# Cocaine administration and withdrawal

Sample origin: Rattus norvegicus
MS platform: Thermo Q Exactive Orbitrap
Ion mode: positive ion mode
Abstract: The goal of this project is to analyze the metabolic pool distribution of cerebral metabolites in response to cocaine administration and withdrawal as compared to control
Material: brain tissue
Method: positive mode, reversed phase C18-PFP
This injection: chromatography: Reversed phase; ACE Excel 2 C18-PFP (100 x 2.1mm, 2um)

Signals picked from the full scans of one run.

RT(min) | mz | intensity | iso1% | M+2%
3.55 | 357.2 | 2.8e5 | 12 | -
3.56 | 389.3 | 1.8e5 | 38 | 19
3.57 | 186.1 | 1.3e5 | - | -
3.58 | 764.6 | 2.1e5 | - | -
3.60 | 204.2 | 1.2e5 | - | -
3.61 | 828.9 | 2.6e5 | 15 | -
3.61 | 885.0 | 1.3e5 | - | -
3.62 | 379.4 | 2.9e5 | - | -
3.62 | 813.2 | 1.4e5 | - | -
3.64 | 95.6 | 1.3e5 | - | -
3.64 | 145.2 | 1.3e5 | - | -
3.68 | 401.3 | 3.3e5 | - | -
3.68 | 401.9 | 1.2e5 | - | -
3.70 | 280.3 | 1.9e5 | 22 | -
3.70 | 836.9 | 1.2e5 | - | -
3.73 | 151.2 | 1.6e6 | 11 | -
3.73 | 300.0 | 4.1e5 | 26 | -
3.73 | 168.1 | 1.9e5 | - | -
3.73 | 182.9 | 1.9e5 | - | -
3.73 | 166.3 | 1.3e5 | - | -
3.73 | 150.2 | 6.4e6 | - | -
3.73 | 298.9 | 9.5e5 | - | -
3.73 | 167.0 | 6.5e5 | - | -
3.73 | 423.4 | 2.2e5 | 12 | -
3.73 | 298.0 | 1.9e5 | - | -
3.73 | 172.1 | 1.9e5 | - | -
3.73 | 429.9 | 1.3e5 | 41 | 25
3.74 | 149.3 | 4.4e5 | - | -
3.74 | 181.9 | 4.2e5 | - | -
3.75 | 378.0 | 1.2e5 | 32 | 19
3.76 | 901.2 | 7.8e5 | - | -
3.77 | 180.1 | 8.6e5 | - | -
3.77 | 772.4 | 2.7e5 | - | -
3.77 | 163.2 | 2.5e5 | - | -
3.77 | 95.4 | 1.3e5 | - | -
3.77 | 676.1 | 1.3e5 | 17 | -
3.79 | 445.5 | 3.3e5 | 11 | -
3.82 | 243.1 | 4.3e5 | 15 | -
3.83 | 171.2 | 2.2e6 | 11 | -
3.83 | 341.0 | 1.8e5 | 24 | 10
3.83 | 929.8 | 1.7e5 | 67 | 18
3.84 | 467.4 | 4.0e5 | 15 | -
3.85 | 779.7 | 1.3e5 | - | -
3.86 | 857.5 | 1.4e5 | 12 | -
3.88 | 320.0 | 4.1e5 | 35 | 11
3.88 | 489.4 | 3.1e5 | - | -
3.88 | 318.3 | 3.0e5 | - | -
3.88 | 303.2 | 1.5e5 | 25 | -
3.88 | 626.1 | 1.4e5 | - | -
3.88 | 480.9 | 1.3e5 | 23 | -
3.89 | 319.0 | 1.0e6 | - | -
3.89 | 603.0 | 6.6e5 | - | -
3.89 | 301.2 | 6.4e5 | - | -
3.89 | 604.0 | 5.9e5 | 50 | 20
3.89 | 302.2 | 4.2e5 | - | -
3.89 | 602.2 | 2.9e5 | - | -
3.89 | 619.8 | 1.6e5 | 62 | -
3.89 | 300.2 | 1.6e5 | - | -
3.89 | 324.2 | 1.3e5 | - | -
3.94 | 147.0 | 1.4e5 | 20 | -
3.96 | 212.0 | 2.0e5 | - | -
3.96 | 306.2 | 1.8e5 | 19 | -
3.97 | 533.5 | 3.7e5 | 12 | 12
3.98 | 220.1 | 1.6e5 | - | -
4.01 | 555.4 | 2.7e5 | 15 | -
4.01 | 366.3 | 8.4e5 | 22 | 3
4.01 | 95.4 | 1.2e5 | - | -
4.01 | 925.3 | 1.2e5 | - | -
4.04 | 577.5 | 2.6e5 | 14 | -
4.05 | 96.8 | 2.1e6 | - | -
4.07 | 599.6 | 1.6e5 | - | -
4.11 | 195.9 | 3.0e5 | - | -
4.11 | 420.4 | 1.3e5 | - | -
4.11 | 621.5 | 2.2e5 | 16 | -
4.12 | 139.2 | 3.7e5 | 11 | -
4.12 | 213.0 | 2.2e5 | 17 | -
4.13 | 212.0 | 7.2e5 | - | -
4.13 | 195.2 | 2.9e5 | - | -
4.13 | 870.1 | 1.9e5 | 27 | -
4.13 | 211.3 | 1.4e5 | - | -
4.14 | 435.1 | 1.4e5 | 16 | -
4.17 | 449.7 | 2.3e5 | - | -
4.17 | 426.3 | 1.7e5 | 31 | -
4.17 | 665.5 | 1.4e5 | 27 | -
4.19 | 464.4 | 1.7e5 | 10 | -
4.19 | 687.5 | 1.2e5 | 22 | -
4.22 | 479.2 | 2.4e5 | - | -
4.24 | 493.8 | 1.7e5 | - | -
4.27 | 508.5 | 2.7e5 | - | -
4.29 | 523.2 | 3.4e5 | 19 | 27
4.32 | 537.9 | 2.1e5 | 34 | -
4.32 | 198.1 | 1.9e5 | - | -
4.34 | 552.6 | 2.9e5 | - | -
4.35 | 95.7 | 2.8e5 | - | -
4.36 | 567.3 | 2.8e5 | - | -
4.38 | 582.0 | 2.5e5 | - | -
4.40 | 596.6 | 1.7e5 | - | -
4.41 | 611.3 | 1.7e5 | - | -
4.43 | 625.9 | 1.5e5 | - | -
4.43 | 474.1 | 1.2e5 | 40 | -
4.45 | 640.6 | 1.6e5 | - | -
4.45 | 989.0 | 1.5e5 | - | -
4.47 | 102.2 | 3.6e5 | - | -
4.50 | 242.0 | 2.0e6 | 14 | 5
4.50 | 247.1 | 1.3e5 | 25 | -
4.51 | 225.2 | 8.9e5 | - | -
4.51 | 256.0 | 2.5e5 | - | -
4.51 | 256.8 | 1.8e5 | 22 | 11
4.53 | 226.1 | 1.0e6 | - | -
4.53 | 209.2 | 4.2e5 | - | -
4.53 | 199.2 | 3.8e5 | 21 | -
4.53 | 227.1 | 3.6e5 | 19 | 5
4.53 | 210.2 | 1.4e5 | - | -
4.54 | 322.3 | 2.3e5 | 21 | -
4.55 | 95.7 | 2.3e5 | - | -
4.58 | 192.2 | 1.2e5 | - | -
4.60 | 408.3 | 6.0e5 | 25 | 3
4.70 | 751.3 | 1.8e5 | - | -
4.73 | 256.0 | 3.9e5 | - | -
4.73 | 239.2 | 1.7e5 | 25 | 10
4.75 | 158.2 | 5.8e5 | 11 | -
4.76 | 983.3 | 1.4e5 | - | -
4.76 | 396.2 | 1.3e5 | 15 | -
4.80 | 279.2 | 2.0e5 | 32 | -
4.80 | 979.4 | 1.5e5 | - | -
4.84 | 926.7 | 2.9e5 | 23 | -
4.84 | 979.1 | 1.9e5 | - | -
4.84 | 946.2 | 1.8e5 | - | -
4.84 | 913.5 | 1.6e5 | - | -
4.84 | 885.0 | 1.3e5 | - | -
4.84 | 924.5 | 1.3e5 | - | -
4.84 | 961.8 | 1.2e5 | - | -
4.84 | 934.0 | 1.2e5 | 25 | -
4.84 | 997.4 | 2.9e5 | - | -
4.84 | 929.3 | 2.4e5 | - | -
4.84 | 966.6 | 2.0e5 | - | -
4.84 | 980.3 | 1.9e5 | 15 | -
4.84 | 937.9 | 1.8e5 | - | -
4.84 | 948.8 | 1.7e5 | - | -
4.84 | 925.3 | 1.7e5 | - | -
4.84 | 923.9 | 1.5e5 | - | -
4.84 | 912.9 | 1.4e5 | - | -
4.85 | 971.1 | 2.4e5 | 24 | -
4.85 | 977.0 | 2.2e5 | - | -
4.85 | 901.5 | 1.5e5 | - | -
4.85 | 908.8 | 1.4e5 | - | -
4.85 | 886.3 | 1.3e5 | - | -
4.85 | 876.9 | 1.2e5 | - | -
4.86 | 904.7 | 1.4e5 | 61 | -
4.88 | 225.2 | 5.0e5 | 14 | -
4.88 | 906.9 | 3.3e5 | - | -
4.88 | 937.1 | 1.7e5 | - | -
4.88 | 994.0 | 1.7e5 | - | -
4.88 | 984.5 | 1.7e5 | - | -
4.88 | 781.2 | 1.6e5 | 11 | -
4.88 | 982.2 | 1.3e5 | - | -
4.88 | 878.3 | 1.3e5 | - | -
4.88 | 827.0 | 1.3e5 | - | -
4.88 | 803.2 | 1.8e5 | - | -
4.89 | 186.3 | 1.4e5 | - | -
4.89 | 749.7 | 1.3e5 | - | -
4.97 | 209.2 | 7.0e5 | 17 | -
5.00 | 468.1 | 2.8e5 | 23 | -
5.00 | 473.4 | 1.3e5 | 26 | -
5.07 | 271.2 | 1.3e5 | - | -
5.07 | 330.0 | 3.4e5 | 18 | -
5.07 | 217.0 | 1.6e5 | 16 | -
5.07 | 335.2 | 1.5e5 | 30 | -
5.08 | 306.2 | 7.7e6 | 17 | 2
5.08 | 289.1 | 1.3e6 | 18 | 3
5.08 | 311.3 | 8.5e5 | 20 | -
5.08 | 333.9 | 1.6e5 | - | -
5.09 | 288.4 | 2.0e5 | - | -
5.09 | 145.2 | 1.4e5 | - | -
5.11 | 540.1 | 4.5e5 | 33 | 7
5.12 | 341.9 | 4.7e5 | 20 | -
5.13 | 246.1 | 1.9e5 | 18 | -
5.13 | 164.9 | 1.5e5 | - | -
5.14 | 196.8 | 1.4e5 | - | -
5.14 | 278.0 | 1.2e5 | - | -
5.15 | 260.0 | 1.9e5 | 29 | -
5.15 | 354.2 | 1.4e5 | 31 | 11
5.16 | 346.3 | 1.8e5 | - | -
5.17 | 324.4 | 1.4e6 | 25 | 4
5.17 | 323.6 | 3.0e5 | - | -
5.18 | 332.0 | 8.9e5 | 15 | -
5.18 | 337.2 | 4.3e5 | 21 | -
5.19 | 96.0 | 2.0e5 | - | -
5.19 | 612.2 | 1.2e5 | 34 | 15
5.19 | 612.1 | 1.8e5 | 23 | 10
5.20 | 426.2 | 1.6e5 | 36 | -
5.20 | 341.9 | 1.3e5 | - | -
5.24 | 283.9 | 2.3e5 | 19 | 14
5.25 | 279.1 | 4.0e5 | - | -
5.25 | 313.0 | 1.2e5 | - | -
5.26 | 378.2 | 1.4e7 | 21 | 4
5.26 | 361.1 | 4.1e6 | 22 | 3
5.26 | 383.4 | 2.1e6 | 23 | 3
5.26 | 360.4 | 5.0e5 | - | -
5.26 | 330.0 | 2.8e5 | 25 | -
